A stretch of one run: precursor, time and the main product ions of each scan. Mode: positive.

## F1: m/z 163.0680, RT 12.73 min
Large | 105.033
Small | 95.049	157.010	140.028	145.012	106.029	106.903	131.017	118.964

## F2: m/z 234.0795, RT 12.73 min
Large | 211.943	215.028	210.994	188.922	220.922	192.926	215.869	81.070	154.060	206.975	215.247	222.083	198.012	193.932

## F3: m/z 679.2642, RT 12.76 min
Large | 365.136	337.106	366.139
Small | 338.104	367.139	265.057	588.180	339.113	570.454	365.080	342.917	628.661	671.775	520.734	629.871	614.949	662.789	567.791	149.062	483.781	581.349

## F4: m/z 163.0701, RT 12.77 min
Large | 105.033	139.052	131.975	151.037
Small | 117.978	125.003	139.980

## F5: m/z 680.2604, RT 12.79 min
Large | 365.135	337.105	366.135
Small | 366.098	432.747	339.099	309.331	190.083	496.873	508.817	336.999	105.037	245.961	264.938	626.297	618.264	194.971	590.457	338.103	399.288	412.988	659.385

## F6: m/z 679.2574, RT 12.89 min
Large | 365.136	337.106	366.138
Small | 338.109	450.807

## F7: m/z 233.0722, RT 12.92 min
Large | 105.034	215.025	197.009	209.069	218.069	231.009	211.940	114.056	155.010	186.937	212.005	188.932	192.894	136.927	168.947	191.936	178.917

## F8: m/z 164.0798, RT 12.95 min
Large | 105.034	164.078	98.970	117.055	80.947
Small | 95.045	77.037	158.007	160.006	131.044	88.951	131.969

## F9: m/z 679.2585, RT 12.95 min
Large | 365.134	337.105	366.141
Small | 338.107	366.098	464.954	367.160	528.197	506.890	593.969

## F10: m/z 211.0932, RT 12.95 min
Large | 149.060	105.034	188.924
Small | 150.060	89.050	106.033	193.086	130.101	175.148	186.970	193.126	200.035	149.031	109.099	174.020	194.974	170.909

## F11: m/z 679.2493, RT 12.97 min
Large | 365.136	337.105	338.112
Small | 366.132	339.109	365.056	329.865

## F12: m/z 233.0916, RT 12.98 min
Large | 209.064	221.077	197.015	105.032	215.020	215.151	151.976	160.962	149.058	221.971	179.000	215.002	211.022
Small | 163.074	154.051	226.908

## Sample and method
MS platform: maXis
Run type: blank
Project: Danone fermentation study
MassIVE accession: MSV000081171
